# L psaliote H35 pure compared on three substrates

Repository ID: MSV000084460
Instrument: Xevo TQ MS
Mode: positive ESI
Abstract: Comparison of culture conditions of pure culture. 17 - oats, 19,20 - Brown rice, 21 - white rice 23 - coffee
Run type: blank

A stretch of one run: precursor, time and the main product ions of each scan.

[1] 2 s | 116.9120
102.0120(100)

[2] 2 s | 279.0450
161.9178(5) 201.0455(100) 202.0495(10)

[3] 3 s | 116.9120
90.0326(48) 92.0525(44) 101.0025(59) 102.0039(40) 102.0171(100)
115.0588(69)

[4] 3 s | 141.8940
60.9828(22) 60.9880(52) 82.9438(14) 98.9627(9) 100.0984(44)
100.9561(79) 102.0121(100) 102.0216(17) 102.1054(18) 116.0702(42)
120.0250(11) 122.0270(16) 123.9517(12) 127.0610(10)

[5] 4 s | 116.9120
102.0136(100) 103.0067(16)

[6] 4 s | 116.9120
60.9867(16) 90.0394(38) 91.0533(21) 102.0100(100) 115.0531(48)

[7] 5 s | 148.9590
64.0922(7) 78.9961(30) 86.0175(15) 87.9988(7) 88.9804(45)
110.9793(8) 120.0199(8) 121.0318(6) 124.0470(7) 128.8909(6)
130.0103(100) 133.0010(6)

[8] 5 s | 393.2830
140.9690(25) 141.9557(30) 162.1354(23) 184.0134(20) 225.9581(18)
253.1620(28) 268.1850(22) 309.8517(25) 311.1494(31) 311.1635(100)
312.1557(48) 312.1774(16) 346.9832(22) 349.0629(29)

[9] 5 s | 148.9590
65.0370(22) 68.0066(6) 78.9973(33) 86.0194(16) 88.9825(38)
89.9372(7) 93.0348(12) 102.0149(7) 105.0357(8) 120.0287(11)
121.0277(29) 130.0086(100) 131.0085(16) 135.0740(6)

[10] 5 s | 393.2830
201.1624(38) 231.9018(24) 267.0685(23) 268.1833(86) 269.1890(30)
282.2271(37) 290.8368(22) 291.1935(29) 311.1501(38) 311.1691(100)
321.0139(26) 334.9762(23) 338.9280(36) 349.0536(30)

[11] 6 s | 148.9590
58.0645(9) 60.9887(7) 77.0384(5) 78.9972(16) 86.0182(15)
88.9821(43) 93.0280(6) 93.0386(5) 102.0122(6) 105.0353(13)
121.0169(8) 121.0273(43) 130.0073(100) 131.0081(5)

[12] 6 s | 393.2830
141.9719(26) 189.1628(47) 239.1401(14) 253.1567(18) 268.1797(28)
290.8631(25) 292.9276(18) 309.1542(21) 311.1668(100) 312.1639(17)
338.9268(21) 348.9201(25) 349.0567(43) 359.1019(19)

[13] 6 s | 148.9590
78.9902(6) 78.9986(22) 81.0030(7) 86.0175(25) 88.9822(39)
93.0320(7) 102.0075(8) 102.0172(10) 105.0303(7) 119.0572(6)
121.0272(29) 129.9996(28) 130.0080(100) 133.0148(9)

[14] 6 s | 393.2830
149.0247(40) 176.9812(21) 246.9028(32) 268.1768(18) 268.1913(32)
308.1369(19) 309.1463(43) 311.1638(100) 327.1577(16) 333.9817(15)
350.0564(16) 375.0935(16) 377.3216(21) 379.1967(31)

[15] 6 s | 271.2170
140.1484(32) 150.9104(81) 161.9197(54) 171.8767(88) 179.9324(32)
196.2150(63) 198.9849(36) 212.9376(31) 222.0078(40) 230.1186(45)
231.0163(100) 237.0646(41) 253.0968(34) 257.2317(42)

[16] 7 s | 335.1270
90.0498(20) 152.8795(16) 176.9839(17) 218.9424(16) 249.0110(47)
251.0207(100) 252.0213(11) 269.0704(21) 275.9752(13) 290.9009(11)
294.0754(13) 295.0043(12) 319.1872(13) 319.3676(12)

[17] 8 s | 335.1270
121.1073(14) 168.8587(13) 249.0120(20) 249.1988(22) 250.0255(21)
251.0200(100) 251.0343(18) 252.0192(19) 254.8611(26) 254.8737(14)
267.0182(23) 270.8992(14) 294.1176(13) 295.0132(36)

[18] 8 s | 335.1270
166.0042(15) 168.9951(11) 210.9705(11) 251.0237(100) 251.9399(10)
254.8627(19) 255.0468(17) 279.0407(11) 295.0123(29) 297.0576(10)
299.1960(16) 303.1269(17) 304.2173(15) 332.1376(20)

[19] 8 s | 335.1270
100.9348(11) 136.0511(17) 209.9621(20) 212.8237(11) 244.9866(13)
246.8792(11) 249.0075(37) 250.0179(17) 251.0187(100) 252.0310(11)
254.8616(14) 274.8836(13) 295.0147(42) 299.2193(14)

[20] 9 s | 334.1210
162.9774(10) 170.9927(10) 230.8863(10) 231.1280(11) 239.8973(14)
249.0114(16) 251.0070(14) 251.0244(100) 258.8732(16) 276.9736(16)
277.2592(9) 295.0079(31) 313.1942(9) 317.1218(15)

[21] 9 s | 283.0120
165.9697(25) 169.8985(31) 172.8630(47) 197.1170(27) 200.2068(33)
200.8523(35) 213.8799(37) 213.8906(100) 215.0747(69) 237.0703(40)
244.0372(30) 265.0567(25) 266.9971(71) 268.9781(69)

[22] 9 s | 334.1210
96.0557(11) 156.9728(36) 195.0899(14) 241.9790(23) 245.2308(11)
250.9905(12) 251.0218(100) 254.8628(18) 258.8704(27) 278.1225(18)
278.2659(18) 291.9418(14) 295.0150(23) 312.1104(17)

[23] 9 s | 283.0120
93.0676(13) 96.9610(20) 135.1113(13) 172.8581(13) 189.8683(16)
199.8778(16) 201.8649(17) 210.9971(17) 213.8892(100) 241.8783(20)
247.2396(17) 266.0579(34) 267.9975(17) 268.9958(14)

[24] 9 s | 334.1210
153.9892(24) 165.1325(21) 167.8573(29) 170.9993(24) 180.8723(19)
197.0379(21) 249.0056(22) 249.0205(32) 251.0238(100) 254.8583(22)
276.0826(24) 294.9777(19) 295.0154(47) 316.8026(21)

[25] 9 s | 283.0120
121.0927(26) 157.8783(59) 172.8638(24) 178.9484(49) 179.9908(42)
197.8984(25) 201.8669(49) 202.8548(33) 209.0908(28) 213.8886(100)
225.0112(24) 239.1425(37) 241.8836(28) 266.9982(54)

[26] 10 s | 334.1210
124.0605(12) 136.0491(15) 148.0043(9) 150.9911(9) 209.1333(12)
223.9172(15) 247.9658(24) 249.0023(32) 251.0222(100) 251.1073(10)
251.1289(17) 277.8217(13) 295.0196(26) 317.2031(11)

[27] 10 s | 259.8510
83.0684(12) 127.8474(25) 133.0017(100) 133.0746(17) 134.0046(17)
134.9986(17) 176.9303(21) 177.1533(13) 184.0540(15) 204.9505(17)
219.2173(13) 223.0193(15) 232.7808(24) 253.7927(16)

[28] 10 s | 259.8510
100.0200(9) 132.9455(9) 133.0012(100) 134.0079(10) 152.0714(12)
197.7690(7) 197.8682(9) 213.9879(7) 219.9296(8) 233.1302(10)
242.0958(7) 243.0820(19) 253.0877(7) 258.0586(9)

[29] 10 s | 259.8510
105.0683(6) 120.0916(6) 121.0657(7) 133.0019(100) 134.9915(11)
173.9715(15) 178.9585(11) 183.0287(6) 196.0263(8) 204.1840(8)
204.9503(11) 206.1204(6) 220.9307(6) 243.1403(8)

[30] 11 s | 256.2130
88.0768(13) 97.8835(11) 109.8504(19) 133.0024(100) 138.0929(17)
145.9415(13) 151.9844(23) 153.9131(24) 164.9773(11) 174.0376(13)
176.9254(26) 188.9051(12) 234.2876(15) 235.7680(14)

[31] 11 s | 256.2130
85.0242(13) 129.8800(13) 133.0025(100) 153.9098(15) 173.9668(22)
186.9085(23) 195.9086(15) 200.9571(12) 213.0832(17) 215.0221(15)
217.9512(14) 217.9924(18) 219.2086(13) 220.9197(17)

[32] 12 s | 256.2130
132.9418(12) 133.0005(100) 144.9154(13) 145.0718(10) 196.9048(15)
196.9801(29) 211.9893(11) 215.9669(13) 216.8970(12) 223.8717(10)
231.1442(12) 238.0663(10) 240.0466(14) 241.0556(9)

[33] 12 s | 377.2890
66.0274(25) 240.0750(22) 251.0234(26) 253.0787(16) 271.9940(26)
289.8138(19) 299.9666(19) 335.1657(100) 336.1620(19) 337.1720(25)
337.1929(17) 338.1771(18) 341.2468(18) 361.2773(19)

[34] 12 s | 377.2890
165.0815(24) 171.1216(17) 211.1529(23) 251.1776(16) 285.8484(10)
290.1080(24) 297.1412(11) 330.0659(11) 333.1547(37) 335.1614(100)
335.2518(11) 336.1696(31) 336.1896(23) 337.1735(34)

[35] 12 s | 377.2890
194.0381(6) 198.1587(8) 200.1483(12) 251.1792(17) 265.8267(6)
293.3382(8) 294.1237(9) 319.8928(11) 333.1577(27) 335.1647(100)
336.1711(18) 337.1782(26) 342.2430(7) 361.0429(8)

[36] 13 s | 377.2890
194.0791(30) 230.8584(23) 251.1832(53) 252.1887(25) 294.0173(20)
319.1199(27) 332.1310(23) 333.1494(41) 334.1469(22) 335.1655(100)
335.1822(23) 336.1749(32) 337.1773(15) 341.2383(24)

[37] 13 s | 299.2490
123.1242(8) 155.0771(7) 171.1216(20) 211.9412(10) 216.9582(9)
221.0599(15) 265.0490(58) 265.1626(8) 265.2330(8) 265.9243(25)
267.1053(7) 283.0401(13) 283.0621(100) 284.0667(15)

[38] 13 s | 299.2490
173.1295(11) 189.9135(11) 201.8980(26) 209.1306(26) 216.8962(10)
234.9029(10) 234.9355(12) 265.0533(75) 266.0573(21) 280.9829(12)
281.1302(12) 283.0599(100) 284.0580(11) 284.0724(13)

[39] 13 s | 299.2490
107.0915(9) 161.9225(16) 169.0887(10) 189.9082(15) 210.9008(11)
214.9132(13) 215.9124(12) 221.0499(14) 239.0818(12) 259.9426(10)
265.0537(74) 266.0460(11) 281.0489(14) 283.0625(100)

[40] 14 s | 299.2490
105.0688(10) 116.9951(12) 136.1251(10) 191.1062(9) 221.0581(43)
223.2805(11) 237.0691(11) 240.8696(9) 259.0250(14) 265.0482(65)
281.0508(17) 281.0629(9) 283.0617(100) 283.0808(16)

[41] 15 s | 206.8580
77.0219(37) 82.9354(21) 95.0166(23) 95.9712(26) 122.9851(44)
147.0850(23) 156.1109(24) 166.9583(100) 169.1165(36) 178.1165(56)
187.9293(36) 195.0225(39)

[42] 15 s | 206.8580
128.9610(11) 136.0332(10) 138.9544(23) 138.9635(17) 144.9151(11)
149.9489(14) 164.1316(27) 164.9823(20) 166.9605(100) 167.0661(16)
171.0426(15) 187.0181(31) 189.0944(15) 192.0595(18)

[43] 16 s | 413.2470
220.8885(24) 293.0242(24) 294.8922(28) 315.2677(25) 334.8405(25)
349.0514(22) 349.2208(100) 353.2285(32) 355.2433(23) 355.2624(32)
372.1852(28) 395.2317(28) 396.2697(45) 398.2454(32)

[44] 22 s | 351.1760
87.9576(15) 157.0956(13) 163.0759(18) 177.8772(14) 193.0746(25)
194.0700(20) 194.0805(100) 221.0307(17) 244.0305(20) 268.8948(15)
294.8738(27) 307.0892(22) 311.0593(26) 313.1394(17)

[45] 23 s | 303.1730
129.8819(39) 143.8688(33) 158.9494(24) 172.8616(64) 173.8697(90)
217.8591(66) 217.9944(26) 219.0717(61) 220.0771(59) 220.0896(24)
251.9439(24) 263.0640(100) 264.0674(28) 293.8736(22)

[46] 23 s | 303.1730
128.8743(18) 146.1392(35) 172.8614(54) 173.8635(31) 173.8756(20)
205.0383(27) 217.8606(63) 219.0720(57) 220.0685(38) 263.0633(100)
264.0661(21) 265.0699(31) 268.0243(19) 268.9824(18)

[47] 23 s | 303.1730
128.8725(30) 129.8744(26) 143.8571(19) 145.8807(18) 158.8614(21)
172.8611(100) 173.8700(81) 189.0940(18) 217.8588(61) 219.0695(36)
245.1849(17) 263.0635(67) 264.0560(19) 269.1685(17)

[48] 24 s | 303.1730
172.8606(100) 173.8690(53) 174.8416(23) 180.8656(33) 181.0662(18)
190.8764(26) 199.8987(19) 201.8643(21) 212.0404(44) 217.8605(94)
251.1197(31) 256.8856(20) 265.0945(25) 284.0652(24)

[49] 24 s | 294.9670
111.9629(20) 161.9198(53) 170.9303(21) 173.8647(20) 195.9177(20)
199.0163(20) 206.8708(53) 218.8656(40) 233.9028(20) 237.0543(26)
252.0751(21) 255.0673(100) 279.9891(20) 281.0555(32)

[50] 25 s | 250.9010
107.0872(18) 149.9214(10) 160.9586(45) 169.0115(22) 181.0683(20)
189.9330(11) 190.9067(11) 193.9128(18) 204.9469(100) 209.0783(18)
222.9662(18) 233.0334(12) 234.0011(24) 237.1763(19)

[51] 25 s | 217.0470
91.1126(21) 105.0789(34) 124.8882(33) 130.0782(23) 132.0538(27)
134.9245(25) 141.0085(40) 142.9085(33) 158.9016(29) 160.9182(31)
174.9624(88) 183.9290(23) 183.9427(45) 201.0361(100)

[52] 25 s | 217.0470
119.0671(30) 131.9290(59) 141.0114(46) 142.9079(100) 144.0523(33)
159.0187(32) 179.0067(34) 183.9364(44) 187.0984(29) 188.0732(50)
198.0576(29) 200.1272(30) 201.0475(72) 201.0821(33)

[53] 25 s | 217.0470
92.9033(28) 132.0577(54) 133.9296(47) 142.9070(75) 155.0000(30)
165.9213(47) 175.0614(59) 175.0779(28) 176.0737(47) 178.9868(35)
182.9919(59) 199.9222(38) 201.0513(41) 202.0928(100)

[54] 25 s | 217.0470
82.9779(100) 101.0210(30) 133.9265(43) 141.0065(49) 142.9117(89)
144.0545(25) 159.0193(80) 162.0535(54) 183.9234(40) 183.9343(44)
191.1465(25) 201.0409(63) 202.0218(69) 202.0959(49)

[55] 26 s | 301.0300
128.8711(10) 129.8790(9) 152.8906(10) 172.8620(30) 174.1867(9)
217.8601(16) 221.0568(9) 239.0669(8) 241.0455(10) 262.8543(14)
265.0492(50) 283.0615(100) 285.0988(8) 285.1748(10)

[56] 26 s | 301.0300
128.8722(24) 143.8590(12) 172.8637(41) 173.8687(25) 174.8743(15)
217.8527(20) 221.0576(16) 225.0001(11) 226.9190(9) 255.9260(17)
265.0390(18) 265.0504(48) 268.9750(9) 283.0563(100)

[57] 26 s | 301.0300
128.8696(10) 144.8707(15) 171.9695(18) 172.8576(11) 172.8672(37)
173.8657(11) 183.8927(15) 217.8546(44) 239.0754(10) 262.8609(10)
263.0767(9) 265.0470(67) 283.0612(100) 284.0633(15)

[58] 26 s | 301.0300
129.0197(38) 161.0981(17) 172.8630(77) 173.8660(21) 174.8827(31)
188.9100(19) 217.8571(24) 219.9220(18) 239.0712(15) 259.1745(16)
265.0485(100) 283.0611(59) 283.0838(17) 285.1044(33)

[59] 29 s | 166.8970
55.9338(12) 85.9457(12) 86.0130(8) 88.9824(10) 96.9607(100)
102.0558(6) 114.9699(6) 124.9551(5) 125.9734(6) 128.9535(55)
133.0150(6) 141.0672(5) 149.0253(15) 150.0239(5)

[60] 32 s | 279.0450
201.0464(100) 202.0519(10)

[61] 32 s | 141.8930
60.9845(21) 78.9944(5) 102.0047(16) 102.0134(100) 105.0728(4)
115.0551(7) 118.9681(6) 120.0267(6) 125.9573(4)

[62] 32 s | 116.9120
65.0388(11) 88.0236(6) 102.0138(100) 115.0941(34)

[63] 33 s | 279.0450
173.0495(8) 201.0455(100) 202.0462(6)

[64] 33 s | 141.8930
60.9880(30) 100.9568(6) 102.0132(100) 104.0206(6) 117.0710(4)
120.0224(6) 127.0585(10)

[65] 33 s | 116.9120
90.0335(41) 102.0107(100)

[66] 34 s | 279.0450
201.0455(100) 202.0495(12)

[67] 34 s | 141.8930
60.9872(15) 100.9589(7) 102.0136(100) 130.0778(4)

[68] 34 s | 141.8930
60.9879(13) 100.9550(37) 102.0143(100) 103.0081(6) 103.0180(6)
115.0562(14) 127.0520(5)

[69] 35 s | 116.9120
59.0722(14) 79.0008(36) 102.0165(100)

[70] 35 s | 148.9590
60.9831(9) 65.0382(10) 69.0209(10) 78.9977(24) 86.0148(31)
88.9811(22) 112.9580(9) 113.9590(10) 117.8459(11) 121.0281(37)
128.9804(15) 130.0087(100) 131.0095(14) 146.1840(15)

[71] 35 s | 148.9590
65.0370(15) 78.9968(13) 86.0170(6) 88.9822(19) 102.0108(9)
121.0289(10) 130.0074(100)

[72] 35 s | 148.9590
78.9975(22) 86.0174(15) 88.9753(7) 88.9835(20) 93.0366(6)
121.0293(5) 130.0071(100) 130.1218(14) 132.0132(10)

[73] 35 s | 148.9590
65.0431(7) 77.0388(9) 78.9960(38) 86.0189(55) 88.9831(40)
92.0545(4) 93.0311(7) 102.0119(13) 121.0249(27) 130.0077(100)

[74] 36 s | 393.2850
70.0219(36) 98.0456(62) 251.9915(37) 260.0148(88) 268.1821(92)
269.1979(40) 271.2084(42) 307.1351(36) 311.1591(100) 311.1740(37)
316.2743(35) 349.0538(77) 353.8392(36) 393.2796(87)

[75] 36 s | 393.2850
210.2462(25) 227.1189(26) 255.0771(25) 267.1747(25) 268.1811(86)
280.0395(26) 284.1705(50) 286.9005(30) 309.1117(38) 310.1781(32)
311.1646(100) 338.9316(57) 349.0607(26) 357.1711(31)

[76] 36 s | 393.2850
109.1041(47) 267.1766(53) 283.0038(44) 291.2193(36) 309.1487(46)
310.8463(66) 311.1575(65) 311.1712(100) 312.9260(45) 338.9295(50)
339.0898(42) 349.0543(69) 350.0570(59) 356.2394(40)

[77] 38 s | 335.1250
115.9542(20) 130.9947(22) 168.0580(23) 223.1230(24) 230.8768(38)
231.0708(19) 247.0105(23) 249.0079(81) 251.0231(100) 253.1958(22)
294.9641(19) 295.0150(20) 296.0000(22) 309.8471(30)

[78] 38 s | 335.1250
155.9902(21) 162.8805(17) 178.9464(18) 195.0614(24) 211.8887(18)
230.9717(16) 238.0663(33) 249.0086(29) 251.0229(100) 253.0609(18)
275.0767(16) 282.1962(19) 295.0163(34) 299.1865(16)

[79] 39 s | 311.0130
109.1192(44) 117.0987(21) 191.1059(17) 223.8689(23) 225.9075(17)
237.1058(15) 240.9041(21) 247.9273(16) 265.0494(100) 266.0505(25)
271.2595(41) 272.2666(28) 272.8893(18) 297.1410(32)

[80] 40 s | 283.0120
57.0344(51) 63.0783(51) 93.8611(63) 130.0077(64) 150.8732(72)
171.9737(71) 172.8687(72) 200.8569(67) 213.8869(100) 225.0708(48)
225.2023(75) 230.7472(49) 268.9702(71) 269.1325(89)

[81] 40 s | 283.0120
135.1190(46) 157.8746(76) 172.8618(100) 173.8619(72) 200.8599(77)
201.8686(50) 213.8919(88) 214.8924(52) 214.9247(52) 237.0112(49)
237.0424(62) 241.8811(59) 265.0607(54) 266.9843(59)

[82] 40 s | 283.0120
70.0713(33) 172.8618(100) 181.0436(74) 197.8967(35) 199.9966(34)
200.8593(38) 201.8518(49) 201.8708(75) 203.9147(34) 213.8908(59)
215.8963(54) 240.9113(48) 241.8788(55) 268.0748(41)

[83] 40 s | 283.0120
109.1076(28) 153.1310(37) 157.8741(30) 167.0398(37) 169.1091(27)
172.8629(86) 196.9074(100) 202.9195(66) 209.1214(29) 213.8834(52)
241.8904(69) 242.2438(40) 265.0541(35) 267.0421(37)

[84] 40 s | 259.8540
95.9772(9) 133.0014(100) 145.0979(10) 169.8979(8) 174.0958(10)
176.9317(8) 177.9361(8) 182.1629(7) 187.9088(13) 204.9497(29)
217.9585(14) 228.0909(8) 238.2267(8) 248.9590(7)

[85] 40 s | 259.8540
60.0055(18) 132.9992(100) 133.0083(25) 163.0766(8) 173.9006(9)
176.1050(11) 176.9768(8) 178.9682(7) 190.9470(12) 204.9492(15)
208.9168(7) 220.9753(11) 233.1482(7) 253.3195(10)

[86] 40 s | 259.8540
60.0050(11) 114.9468(18) 133.0043(100) 134.0057(12) 143.9642(19)
156.0235(13) 161.0984(25) 179.9487(11) 181.8775(10) 190.9260(10)
199.9357(16) 204.9521(44) 216.0881(10) 242.0962(13)

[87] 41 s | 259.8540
104.9714(9) 133.0008(100) 134.0006(9) 135.1196(7) 143.9607(7)
173.9650(8) 177.9794(33) 197.8726(9) 204.9484(20) 218.9160(7)
220.9171(7) 234.1380(6) 239.0489(7) 244.9663(8)

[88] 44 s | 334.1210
216.8229(46) 230.8698(26) 243.9346(32) 248.9942(24) 249.0069(39)
249.8683(43) 251.0206(100) 252.0280(28) 253.0782(35) 255.1797(24)
256.8638(37) 281.2018(41) 281.3120(22) 331.2994(48)

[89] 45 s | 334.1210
131.9087(18) 188.9097(21) 190.9644(23) 191.9864(20) 203.9862(19)
214.8323(19) 221.0244(16) 249.8758(25) 249.9090(18) 251.0208(100)
253.9501(21) 287.1224(14) 295.0097(26) 295.0244(33)

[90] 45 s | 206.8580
83.0798(22) 84.0304(16) 121.9126(14) 138.9619(54) 153.0871(31)
157.0081(17) 159.8243(20) 163.1049(23) 166.9450(16) 166.9576(100)
167.9617(16) 168.9584(18) 178.8533(31) 184.9700(29)

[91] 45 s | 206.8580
120.9554(15) 126.9501(21) 138.9644(35) 144.9288(13) 145.0317(14)
163.0580(28) 163.1177(30) 164.9807(15) 166.9586(100) 167.1166(21)
167.9721(24) 192.0970(36) 192.9735(15) 194.0022(13)
